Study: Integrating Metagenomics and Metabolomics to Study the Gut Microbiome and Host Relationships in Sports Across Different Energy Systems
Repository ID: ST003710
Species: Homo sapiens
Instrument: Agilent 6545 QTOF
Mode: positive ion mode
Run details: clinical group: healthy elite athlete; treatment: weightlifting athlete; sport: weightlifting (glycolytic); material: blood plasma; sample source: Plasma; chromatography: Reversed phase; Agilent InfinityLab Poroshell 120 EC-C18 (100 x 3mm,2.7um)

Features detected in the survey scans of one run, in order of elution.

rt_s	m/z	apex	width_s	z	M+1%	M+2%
1052	149.133	6.9e3	6	-	-	-
1052	107.086	5.4e3	8	-	-	-
1052	55.055	5.1e3	6	-	-	-
1052	153.128	4.9e3	4	-	-	-
1052	373.100	4.3e3	34	-	-	-
1052	447.348	4.1e3	6	-	-	-
1052	279.160	3.2e3	5	-	-	-
1052	265.253	3.1e3	4	-	-	-
1052	279.094	3.0e3	44	-	-	-
1052	953.707	2.1e3	11	-	-	-
1052	824.765	1.9e3	6	-	-	-
1053	914.232	5.6e3	29	-	-	-
1053	599.465	5.3e3	28	-	-	-
1053	519.044	4.8e3	6	3	141	-
1053	656.511	3.3e3	6	-	-	-
1054	790.692	1.8e3	8	-	-	-
1055	398.342	3.5e3	10	-	-	-
1055	748.091	3.4e3	5	-	-	-
1055	504.368	3.3e3	4	-	-	-
1055	976.494	2.5e3	31	-	-	-
1055	915.194	2.5e3	15	-	-	-
1055	724.529	2.5e3	30	-	-	-
1055	910.016	2.3e3	7	-	-	-
1055	886.524	2.0e3	9	-	-	-
1056	747.574	8.4e3	23	1	54	-
1056	747.607	7.3e3	22	1	39	-
1056	778.572	4.4e3	10	-	-	-
1056	754.563	4.1e3	15	-	-	-
1056	789.562	3.9e3	14	-	-	-
1056	854.623	2.8e3	14	-	-	-
1056	616.463	2.1e3	8	-	-	-
1057	403.241	9.8e3	6	-	-	-
1057	347.178	4.9e3	4	-	-	-
1057	907.496	4.6e3	45	-	-	-
1057	430.389	3.6e3	86	-	-	-
1057	766.692	2.9e3	22	-	-	-
1057	860.617	2.0e3	7	-	-	-
1057	866.530	2.0e3	15	-	-	-
1057	837.673	1.7e3	6	-	-	-
1058	740.556	3.6e3	57	-	-	-
1058	728.566	3.1e3	19	-	-	-
1058	895.005	2.6e3	10	-	-	-
1059	712.545	2.6e3	24	-	-	-
1059	755.574	2.3e3	12	-	-	-
1059	575.504	2.2e3	11	-	-	-
1059	974.480	2.1e3	29	-	-	-
1059	828.613	2.1e3	12	-	-	-
1059	710.542	1.9e3	12	-	-	-
1060	822.635	7.4e3	30	-	-	-
1060	597.509	7.2e3	9	1	44	-
1060	773.653	4.1e3	35	-	-	-
1060	920.461	3.3e3	25	1	64	-
1060	850.562	2.9e3	44	-	-	-
1060	184.089	2.9e3	7	-	-	-
1060	185.078	2.5e3	10	-	-	-
1060	864.487	2.2e3	12	-	-	-
1060	801.676	1.8e3	6	-	-	-
1060	850.609	1.8e3	7	-	-	-
1061	764.557	8.7e3	27	-	-	-
1061	721.587	2.9e3	50	-	-	-
1061	670.468	2.6e3	5	-	-	-
1061	719.542	2.5e3	10	-	-	-
1061	829.686	2.4e3	30	-	-	-
1061	973.467	2.0e3	13	-	-	-
1061	924.484	1.9e3	11	-	-	-
1062	904.479	1.0e4	21	-	-	-
1062	341.018	3.4e3	19	-	-	-
1062	802.571	2.6e3	7	-	-	-
1062	791.623	2.5e3	11	-	-	-
1062	710.514	2.4e3	32	-	-	-
1062	876.568	2.4e3	17	-	-	-
1062	184.099	2.2e3	30	-	-	-
1063	848.549	6.3e3	21	1	53	-
1063	223.064	3.8e3	41	-	-	-
1063	754.574	3.6e3	24	-	-	-
1063	283.049	3.2e3	16	-	-	-
1063	777.561	3.0e3	11	-	-	-
1063	859.603	2.3e3	17	-	-	-
1063	775.635	2.3e3	7	-	-	-
1063	826.593	2.0e3	13	-	-	-
1064	595.495	7.7e3	13	-	-	-
1064	872.542	5.0e3	16	-	-	-
1064	816.633	3.1e3	6	-	-	-
1064	675.537	2.2e3	6	-	-	-
1064	874.555	2.1e3	14	-	-	-
1065	819.610	8.7e3	25	-	-	-
1065	149.045	7.5e3	16	-	-	-
1065	415.037	7.3e3	11	1	39	28
1065	121.029	6.5e3	6	-	-	-
1065	282.052	6.0e3	15	-	-	-
1065	905.482	5.6e3	27	-	-	-
1065	831.571	5.1e3	23	-	-	-
1065	765.559	4.7e3	23	-	-	-
1065	825.561	4.4e3	26	-	-	-
1065	972.466	3.3e3	14	-	-	-
1065	821.652	3.2e3	17	-	-	-
1065	149.058	3.1e3	10	-	-	-
1065	860.609	2.6e3	15	-	-	-
1065	682.636	2.3e3	7	-	-	-
1065	802.671	2.3e3	17	-	-	-
1065	801.619	2.3e3	32	-	-	-
1065	793.053	1.8e3	11	-	-	-
1066	838.632	1.0e4	31	-	-	-
1066	816.591	8.6e3	23	1	63	-
1066	391.285	5.4e3	7	-	-	-
1066	125.000	3.3e3	36	-	-	-
1066	147.066	2.9e3	9	-	-	-
1066	824.648	2.7e3	24	-	-	-
1066	533.454	2.5e3	36	-	-	-
1066	818.664	2.5e3	12	-	-	-
1066	413.267	2.5e3	4	-	-	-
1066	840.590	2.2e3	14	-	-	-
1067	807.634	7.7e3	9	-	-	-
1067	854.701	4.4e3	31	-	-	-
1067	764.596	4.0e3	36	-	-	-
1067	764.633	2.8e3	15	-	-	-
1067	865.526	2.7e3	18	-	-	-
1067	71.086	2.6e3	14	-	-	-
1067	848.651	2.5e3	29	-	-	-
1067	878.701	2.3e3	17	-	-	-
1067	777.580	2.2e3	25	-	-	-
1067	736.574	2.1e3	18	-	-	-
1068	757.621	5.7e3	35	-	-	-
1068	591.461	3.5e3	4	-	-	-
1068	846.541	2.7e3	21	-	-	-
1068	756.672	2.7e3	26	-	-	-
1068	873.543	2.3e3	11	-	-	-
1068	835.664	2.2e3	26	-	-	-
1068	69.070	2.0e3	8	-	-	-
1069	754.539	4.8e3	24	1	60	-
1069	177.112	3.1e3	35	-	-	-
1069	753.567	3.1e3	37	-	-	-
1069	95.086	2.8e3	17	-	-	-
1069	728.529	2.4e3	7	-	-	-
1069	830.688	2.1e3	16	-	-	-
1069	740.585	1.8e3	8	-	-	-
1070	824.556	9.9e3	24	-	-	-
1070	635.464	7.9e3	19	1	46	-
1070	312.327	6.1e3	6	-	-	-
1070	799.605	5.3e3	55	-	-	-
1070	824.614	3.7e3	39	1	59	-
1070	245.227	3.7e3	7	-	-	-
1070	778.576	3.7e3	17	-	-	-
1070	774.657	2.9e3	10	-	-	-
1070	840.634	2.9e3	25	-	-	-
1070	862.631	2.9e3	16	-	-	-
1070	857.584	2.8e3	10	-	-	-
1070	97.101	2.5e3	9	-	-	-
1070	742.698	2.1e3	12	-	-	-
1071	263.238	5.9e3	10	-	-	-
1071	821.587	3.4e3	7	-	-	-
1071	614.537	3.2e3	4	-	-	-
1071	185.078	2.7e3	9	-	-	-
1071	716.562	2.5e3	9	-	-	-
1071	857.719	2.1e3	20	-	-	-
1071	233.174	2.0e3	8	-	-	-
1072	799.669	7.3e3	31	1	63	-
1072	299.259	5.2e3	9	-	-	-
1072	317.269	4.9e3	6	-	-	-
1072	281.265	3.8e3	8	-	-	-
1072	741.555	2.8e3	28	-	-	-
1072	826.560	2.8e3	22	-	-	-
1072	923.494	2.5e3	25	-	-	-
1072	800.575	2.5e3	15	-	-	-
1072	714.543	2.5e3	27	-	-	-
1072	722.578	2.2e3	11	-	-	-
1072	728.517	2.1e3	6	-	-	-
1073	702.214	8.8e3	7	-	-	-
1073	703.215	7.4e3	7	-	-	-
1073	799.542	5.8e3	31	2	49	-
1073	704.213	5.5e3	6	-	-	-
1073	855.704	2.6e3	28	-	-	-
1073	830.610	2.6e3	10	-	-	-
1074	706.540	6.5e3	31	1	72	-
1074	740.521	2.6e3	15	-	-	-
1074	79.939	2.1e3	24	-	-	-
1074	628.956	1.9e3	5	-	-	-
1075	653.429	3.9e3	9	-	-	-
1075	811.728	3.3e3	6	-	-	-
1075	755.607	2.6e3	11	-	-	-
1076	133.086	4.4e3	34	-	-	-
1076	812.036	2.9e3	18	-	-	-
1076	75.954	2.9e3	7	-	-	-
1076	890.522	2.8e3	24	-	-	-
1076	860.542	2.4e3	7	-	-	-
1076	799.032	2.4e3	14	-	-	-
1076	1010.428	2.1e3	8	-	-	-
1076	498.402	1.7e3	6	-	-	-
1077	860.499	7.8e3	20	1	58	72
1077	502.330	2.9e3	27	-	-	-
1077	799.026	2.7e3	9	-	-	-
1077	801.545	2.5e3	20	-	-	-
1077	1032.429	1.9e3	8	-	-	-
1078	884.498	9.7e3	18	1	61	72
1078	748.607	2.6e3	15	-	-	-
1078	728.581	2.4e3	14	-	-	-
1078	748.573	2.3e3	8	-	-	-
1078	815.636	2.0e3	14	-	-	-
1079	59.049	6.3e3	27	-	-	-
1079	59.931	4.0e3	26	-	-	-
